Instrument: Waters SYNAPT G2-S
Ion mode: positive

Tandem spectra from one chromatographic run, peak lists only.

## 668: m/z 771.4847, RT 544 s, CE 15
BEGIN PEAKS
- m=771.485 h=100
- m=572.404 h=3
- m=676.336 h=2
- m=303.136 h=2
- m=559.953 h=1
- m=427.298 h=1
- m=226.957 h=1
- m=624.186 h=1
- m=592.640 h=1
- m=158.975 h=1
- m=184.071 h=1
- m=552.533 h=1
- m=448.545 h=1
- m=443.724 h=1
- m=715.214 h=1
- m=736.167 h=1
- m=740.437 h=1
- m=439.675 h=1
- m=462.680 h=1
- m=667.134 h=1
- m=294.936 h=1
- m=364.786 h=1
- m=437.266 h=1
- m=698.631 h=1
- m=155.070 h=1
- m=456.771 h=1
- m=548.806 h=1
- m=631.479 h=1
END PEAKS

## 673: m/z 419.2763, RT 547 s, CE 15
BEGIN PEAKS
- m=419.276 h=100
- m=293.133 h=6
- m=226.047 h=5
- m=394.206 h=4
- m=342.269 h=3
- m=402.267 h=3
- m=323.864 h=2
- m=146.983 h=2
- m=406.755 h=2
- m=361.196 h=1
- m=293.144 h=1
- m=150.095 h=1
- m=307.338 h=1
- m=364.335 h=1
- m=380.782 h=1
- m=386.797 h=1
- m=170.996 h=1
- m=375.094 h=1
- m=245.953 h=1
- m=278.193 h=1
- m=154.054 h=1
- m=247.172 h=1
- m=275.170 h=1
- m=319.368 h=1
- m=362.796 h=1
END PEAKS

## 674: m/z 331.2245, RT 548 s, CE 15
BEGIN PEAKS
- m=218.138 h=100
- m=179.028 h=92
- m=185.130 h=76
- m=225.078 h=76
- m=173.133 h=73
- m=297.008 h=70
- m=180.024 h=65
- m=279.138 h=65
- m=331.223 h=65
- m=185.886 h=59
- m=237.125 h=57
- m=230.116 h=54
- m=135.045 h=51
- m=246.121 h=49
- m=151.112 h=43
- m=150.059 h=38
- m=214.080 h=38
END PEAKS

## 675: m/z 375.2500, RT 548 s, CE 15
BEGIN PEAKS
- m=375.252 h=100
- m=122.992 h=21
- m=199.110 h=14
- m=146.915 h=13
- m=165.093 h=10
- m=181.058 h=9
- m=184.889 h=9
- m=314.137 h=9
- m=149.081 h=8
- m=230.011 h=8
- m=269.249 h=8
- m=188.017 h=8
- m=249.103 h=7
- m=241.098 h=6
END PEAKS

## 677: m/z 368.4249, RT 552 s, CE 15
BEGIN PEAKS
- m=368.427 h=100
- m=309.202 h=8
- m=229.170 h=8
- m=191.084 h=7
- m=352.173 h=7
- m=326.307 h=6
- m=329.259 h=6
- m=159.081 h=4
- m=169.059 h=4
- m=324.328 h=4
- m=104.973 h=4
- m=247.932 h=4
- m=285.101 h=3
- m=125.044 h=3
- m=184.891 h=3
END PEAKS

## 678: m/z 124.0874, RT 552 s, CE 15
BEGIN PEAKS
- m=107.062 h=100
- m=124.089 h=60
END PEAKS

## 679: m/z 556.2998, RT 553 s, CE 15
BEGIN PEAKS
- m=218.840 h=100
- m=283.264 h=85
- m=426.833 h=79
- m=227.203 h=62
- m=284.822 h=60
- m=201.862 h=55
- m=387.201 h=55
- m=397.766 h=55
- m=369.089 h=51
- m=216.839 h=47
- m=325.215 h=45
- m=334.828 h=40
- m=342.783 h=40
- m=383.162 h=40
- m=486.426 h=40
- m=347.061 h=38
- m=401.342 h=36
- m=172.979 h=32
- m=316.017 h=32
- m=333.208 h=32
- m=468.260 h=32
- m=227.199 h=30
- m=240.181 h=30
- m=347.776 h=30
END PEAKS

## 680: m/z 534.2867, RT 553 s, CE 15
BEGIN PEAKS
- m=534.283 h=100
- m=281.054 h=93
- m=338.802 h=70
- m=177.078 h=60
- m=266.879 h=60
- m=128.952 h=56
- m=264.925 h=54
- m=265.081 h=54
- m=200.863 h=52
- m=273.097 h=48
- m=101.060 h=46
- m=362.007 h=44
- m=430.332 h=44
- m=492.557 h=44
- m=187.098 h=43
- m=449.356 h=43
- m=250.952 h=41
- m=303.109 h=39
- m=326.966 h=37
- m=415.298 h=37
- m=254.079 h=35
- m=503.105 h=35
- m=504.100 h=35
- m=520.351 h=35
- m=282.279 h=35
- m=131.047 h=34
- m=292.899 h=33
- m=200.855 h=31
END PEAKS

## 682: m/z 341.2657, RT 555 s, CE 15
BEGIN PEAKS
- m=341.268 h=100
- m=329.181 h=12
- m=303.198 h=11
- m=278.885 h=7
- m=199.034 h=5
- m=192.985 h=4
- m=240.237 h=4
- m=298.274 h=4
- m=160.062 h=4
- m=306.208 h=4
- m=180.893 h=4
- m=173.140 h=4
- m=306.196 h=4
- m=148.039 h=3
- m=289.135 h=3
- m=297.162 h=3
- m=112.957 h=3
- m=301.211 h=3
- m=160.912 h=3
- m=285.173 h=3
- m=328.975 h=2
- m=117.069 h=2
- m=143.086 h=2
- m=325.078 h=2
- m=193.099 h=2
END PEAKS

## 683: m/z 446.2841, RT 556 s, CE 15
BEGIN PEAKS
- m=184.887 h=100
- m=431.319 h=63
- m=446.289 h=62
- m=200.862 h=58
- m=289.162 h=58
- m=303.691 h=49
- m=322.795 h=45
- m=371.412 h=44
- m=364.181 h=40
- m=268.943 h=37
- m=201.065 h=36
- m=329.205 h=32
- m=298.035 h=26
- m=429.293 h=26
- m=182.896 h=25
- m=377.157 h=23
- m=227.135 h=22
- m=226.832 h=21
- m=231.081 h=21
- m=241.142 h=21
- m=246.156 h=21
- m=430.719 h=21
- m=124.943 h=19
- m=249.196 h=19
- m=363.297 h=19
END PEAKS

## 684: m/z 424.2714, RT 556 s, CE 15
BEGIN PEAKS
- m=343.230 h=100
- m=389.224 h=76
- m=311.297 h=67
- m=350.199 h=67
- m=224.032 h=42
- m=343.129 h=35
- m=357.104 h=35
- m=123.043 h=32
- m=387.292 h=31
- m=356.153 h=29
- m=357.146 h=27
- m=186.888 h=25
- m=184.889 h=24
- m=186.909 h=24
- m=385.170 h=22
- m=180.906 h=20
- m=383.159 h=20
- m=384.250 h=20
- m=160.083 h=19
- m=340.868 h=19
- m=224.027 h=18
- m=309.283 h=18
END PEAKS

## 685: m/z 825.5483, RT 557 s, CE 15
BEGIN PEAKS
- m=216.840 h=100
- m=506.678 h=80
- m=517.421 h=76
- m=336.829 h=75
- m=825.549 h=66
- m=404.815 h=65
- m=617.710 h=64
- m=385.942 h=60
- m=343.220 h=58
- m=652.672 h=58
- m=380.793 h=56
- m=697.961 h=56
- m=624.801 h=53
- m=791.235 h=53
- m=809.275 h=53
- m=364.278 h=51
- m=364.815 h=51
- m=768.422 h=51
- m=493.779 h=49
- m=244.094 h=47
- m=281.940 h=47
- m=331.157 h=47
- m=480.190 h=47
- m=712.879 h=45
- m=275.936 h=42
- m=376.029 h=42
- m=605.731 h=42
- m=441.239 h=40
END PEAKS

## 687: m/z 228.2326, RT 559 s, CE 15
BEGIN PEAKS
- m=214.118 h=100
- m=136.100 h=98
- m=171.078 h=98
- m=200.084 h=94
- m=112.087 h=65
- m=168.000 h=65
- m=160.110 h=64
- m=143.078 h=60
- m=190.099 h=54
- m=115.054 h=48
- m=146.097 h=46
- m=171.103 h=46
- m=181.036 h=42
- m=116.107 h=41
- m=169.073 h=40
- m=219.761 h=40
- m=131.089 h=38
- m=187.100 h=35
- m=213.137 h=35
- m=159.091 h=33
- m=130.062 h=31
- m=142.088 h=31
- m=148.092 h=31
- m=161.097 h=31
- m=174.089 h=31
END PEAKS

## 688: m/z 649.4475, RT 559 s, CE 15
BEGIN PEAKS
- m=649.447 h=100
- m=128.957 h=3
- m=246.889 h=2
- m=611.640 h=2
- m=478.083 h=2
- m=174.940 h=2
- m=184.892 h=1
- m=615.466 h=1
- m=572.257 h=1
- m=575.157 h=1
- m=278.224 h=1
- m=398.795 h=1
- m=456.814 h=1
- m=468.358 h=1
- m=114.896 h=1
- m=395.716 h=1
- m=515.450 h=1
- m=582.792 h=1
- m=382.315 h=1
- m=427.750 h=1
- m=490.186 h=1
- m=501.404 h=1
- m=588.342 h=1
- m=642.079 h=1
- m=185.216 h=1
- m=194.982 h=1
- m=405.923 h=1
- m=599.453 h=1
END PEAKS

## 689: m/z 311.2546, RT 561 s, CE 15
BEGIN PEAKS
- m=311.253 h=100
- m=267.043 h=37
- m=223.113 h=34
- m=190.015 h=32
- m=123.114 h=31
- m=108.043 h=28
- m=124.123 h=27
- m=154.062 h=26
- m=216.074 h=26
- m=253.115 h=25
- m=143.086 h=21
- m=300.059 h=20
- m=142.962 h=19
- m=178.010 h=19
- m=183.116 h=19
- m=293.010 h=17
- m=267.011 h=16
- m=268.176 h=16
END PEAKS

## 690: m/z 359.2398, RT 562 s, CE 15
BEGIN PEAKS
- m=359.241 h=100
- m=315.142 h=6
- m=286.836 h=6
- m=181.084 h=5
- m=171.917 h=4
- m=325.360 h=4
- m=287.951 h=4
- m=309.813 h=3
- m=284.123 h=3
- m=344.854 h=3
- m=320.154 h=3
- m=326.960 h=2
- m=217.122 h=2
END PEAKS

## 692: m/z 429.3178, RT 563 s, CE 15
BEGIN PEAKS
- m=429.318 h=100
- m=311.291 h=4
- m=278.296 h=2
- m=378.333 h=1
- m=219.022 h=1
- m=158.965 h=1
- m=243.831 h=1
- m=418.172 h=1
- m=317.104 h=1
- m=335.970 h=1
- m=161.154 h=1
- m=309.279 h=1
- m=408.755 h=1
- m=306.916 h=1
- m=331.223 h=1
- m=347.728 h=1
- m=130.085 h=1
- m=142.083 h=1
- m=207.007 h=1
- m=404.219 h=1
END PEAKS

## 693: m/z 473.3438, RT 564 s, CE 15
BEGIN PEAKS
- m=473.339 h=100
- m=200.864 h=19
- m=458.180 h=18
- m=389.715 h=13
- m=135.005 h=13
- m=320.861 h=12
- m=200.931 h=10
- m=324.867 h=10
- m=207.064 h=10
- m=405.335 h=9
- m=399.190 h=7
- m=274.172 h=7
- m=202.855 h=6
- m=287.192 h=6
- m=116.949 h=6
- m=283.124 h=6
- m=333.273 h=6
- m=359.199 h=6
- m=369.262 h=5
- m=275.989 h=5
- m=380.759 h=5
- m=279.068 h=5
- m=374.315 h=5
- m=393.774 h=5
- m=168.984 h=4
- m=218.844 h=4
- m=324.950 h=4
- m=350.031 h=4
END PEAKS

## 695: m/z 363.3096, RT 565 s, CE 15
BEGIN PEAKS
- m=323.201 h=100
- m=166.079 h=96
- m=284.870 h=90
- m=307.115 h=61
- m=349.108 h=55
- m=345.268 h=53
- m=194.975 h=51
- m=293.884 h=47
- m=326.125 h=47
- m=181.991 h=41
- m=332.043 h=41
- m=111.011 h=37
- m=238.085 h=37
- m=156.978 h=35
- m=238.140 h=35
- m=296.678 h=33
- m=210.089 h=31
- m=145.070 h=29
- m=243.096 h=29
- m=323.253 h=29
END PEAKS

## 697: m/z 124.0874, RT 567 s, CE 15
BEGIN PEAKS
- m=124.091 h=100
- m=124.087 h=71
- m=117.896 h=37
END PEAKS

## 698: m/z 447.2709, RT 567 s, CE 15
BEGIN PEAKS
- m=447.270 h=100
- m=175.076 h=26
- m=246.009 h=13
- m=227.118 h=12
- m=351.913 h=11
- m=280.291 h=10
- m=357.193 h=10
- m=185.888 h=9
- m=404.223 h=9
- m=428.994 h=9
- m=121.098 h=9
- m=184.889 h=9
- m=210.936 h=8
- m=140.992 h=8
- m=213.119 h=8
- m=186.990 h=7
- m=213.228 h=7
- m=284.074 h=7
- m=380.824 h=7
- m=259.164 h=7
- m=261.928 h=6
- m=263.004 h=6
- m=186.944 h=6
- m=142.934 h=6
- m=405.263 h=6
- m=265.046 h=5
- m=288.168 h=5
- m=320.140 h=5
END PEAKS

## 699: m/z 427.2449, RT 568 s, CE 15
BEGIN PEAKS
- m=427.239 h=100
- m=301.142 h=72
- m=311.293 h=59
- m=311.227 h=45
- m=393.864 h=38
- m=282.174 h=38
- m=312.299 h=37
- m=225.119 h=32
- m=282.878 h=31
- m=172.033 h=26
- m=309.129 h=23
- m=180.075 h=23
- m=186.952 h=22
- m=247.091 h=21
- m=282.283 h=20
- m=286.068 h=20
- m=307.130 h=20
- m=313.293 h=20
- m=137.136 h=17
- m=344.131 h=17
- m=367.328 h=17
- m=158.974 h=17
- m=425.290 h=17
- m=180.903 h=16
- m=316.865 h=15
- m=317.130 h=15
- m=328.805 h=15
- m=387.137 h=14
END PEAKS

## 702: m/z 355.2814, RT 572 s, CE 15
BEGIN PEAKS
- m=355.282 h=100
- m=255.751 h=2
- m=181.165 h=2
- m=227.108 h=2
- m=338.223 h=2
- m=340.251 h=2
- m=188.992 h=2
- m=342.692 h=2
- m=228.884 h=2
- m=159.047 h=2
- m=200.059 h=2
- m=254.117 h=2
- m=149.092 h=1
- m=307.152 h=1
- m=321.128 h=1
- m=348.214 h=1
- m=218.832 h=1
- m=243.303 h=1
- m=184.886 h=1
- m=112.957 h=1
- m=276.292 h=1
- m=313.198 h=1
- m=333.236 h=1
- m=134.097 h=1
- m=309.146 h=1
- m=340.128 h=1
- m=125.000 h=1
- m=217.040 h=1
END PEAKS

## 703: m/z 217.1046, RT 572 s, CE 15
BEGIN PEAKS
- m=141.875 h=100
- m=159.094 h=93
- m=147.098 h=88
- m=115.054 h=71
- m=174.224 h=69
- m=102.049 h=60
- m=188.104 h=60
- m=176.116 h=57
- m=217.101 h=57
- m=136.928 h=55
- m=135.927 h=50
- m=148.109 h=50
- m=175.115 h=50
- m=130.995 h=47
- m=217.107 h=46
- m=195.150 h=45
- m=200.937 h=40
- m=172.085 h=40
- m=118.054 h=36
- m=179.153 h=36
- m=128.063 h=33
- m=143.074 h=33
- m=188.114 h=33
END PEAKS

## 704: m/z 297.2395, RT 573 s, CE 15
BEGIN PEAKS
- m=105.073 h=100
- m=136.060 h=92
- m=188.988 h=92
- m=181.090 h=79
- m=113.061 h=74
- m=184.887 h=70
- m=254.285 h=69
- m=124.089 h=67
- m=279.160 h=56
- m=183.081 h=56
- m=238.094 h=51
- m=258.163 h=49
- m=254.192 h=46
- m=146.099 h=41
- m=228.148 h=41
- m=121.067 h=41
- m=184.892 h=41
END PEAKS

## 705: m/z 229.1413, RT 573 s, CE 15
BEGIN PEAKS
- m=144.081 h=100
- m=149.082 h=83
- m=200.121 h=83
- m=151.061 h=78
- m=148.083 h=75
- m=174.126 h=69
- m=127.996 h=64
- m=132.066 h=56
- m=187.032 h=53
- m=212.144 h=53
- m=142.089 h=53
- m=147.091 h=47
- m=167.012 h=47
- m=191.119 h=44
- m=200.098 h=44
- m=173.082 h=42
- m=189.114 h=39
- m=199.082 h=39
END PEAKS

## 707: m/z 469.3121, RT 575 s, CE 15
BEGIN PEAKS
- m=469.315 h=100
- m=389.777 h=5
- m=128.954 h=4
- m=229.133 h=3
- m=246.116 h=3
- m=349.182 h=2
- m=348.974 h=2
- m=259.233 h=2
- m=465.484 h=2
- m=246.105 h=2
- m=450.547 h=2
- m=336.845 h=2
- m=123.120 h=2
- m=395.225 h=2
- m=457.522 h=2
- m=184.886 h=2
- m=442.411 h=2
- m=216.832 h=2
- m=197.925 h=2
- m=328.692 h=2
- m=375.114 h=2
- m=176.107 h=1
- m=318.081 h=1
- m=200.861 h=1
- m=239.187 h=1
- m=295.179 h=1
- m=401.200 h=1
- m=422.986 h=1
END PEAKS

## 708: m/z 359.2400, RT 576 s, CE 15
BEGIN PEAKS
- m=359.240 h=100
- m=280.290 h=7
- m=131.064 h=7
- m=312.316 h=7
- m=263.142 h=7
- m=289.050 h=6
- m=186.121 h=6
- m=256.128 h=4
- m=305.142 h=4
- m=119.086 h=4
- m=341.178 h=4
- m=207.049 h=4
- m=173.129 h=4
- m=184.889 h=4
- m=317.211 h=4
- m=217.923 h=3
- m=233.276 h=3
- m=343.277 h=3
- m=234.014 h=3
- m=305.158 h=3
- m=319.265 h=3
END PEAKS

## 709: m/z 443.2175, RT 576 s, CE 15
BEGIN PEAKS
- m=190.100 h=100
- m=184.891 h=70
- m=439.501 h=51
- m=159.116 h=49
- m=140.069 h=46
- m=128.954 h=45
- m=322.347 h=38
- m=387.955 h=37
- m=114.893 h=34
- m=239.024 h=34
- m=329.179 h=32
- m=396.416 h=32
- m=106.951 h=31
- m=321.102 h=31
- m=385.157 h=31
- m=281.982 h=29
- m=316.889 h=29
- m=311.292 h=26
- m=174.054 h=25
- m=142.939 h=24
- m=184.884 h=24
- m=123.938 h=23
- m=153.065 h=23
- m=295.129 h=22
- m=333.715 h=22
END PEAKS

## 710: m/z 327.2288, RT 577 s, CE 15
BEGIN PEAKS
- m=186.218 h=100
- m=208.098 h=67
- m=104.993 h=65
- m=211.122 h=56
- m=220.154 h=52
- m=184.110 h=50
- m=244.134 h=50
- m=125.083 h=48
- m=154.969 h=48
- m=300.093 h=48
- m=281.120 h=39
- m=103.996 h=38
- m=107.969 h=31
- m=153.066 h=31
- m=200.085 h=29
- m=200.865 h=29
END PEAKS
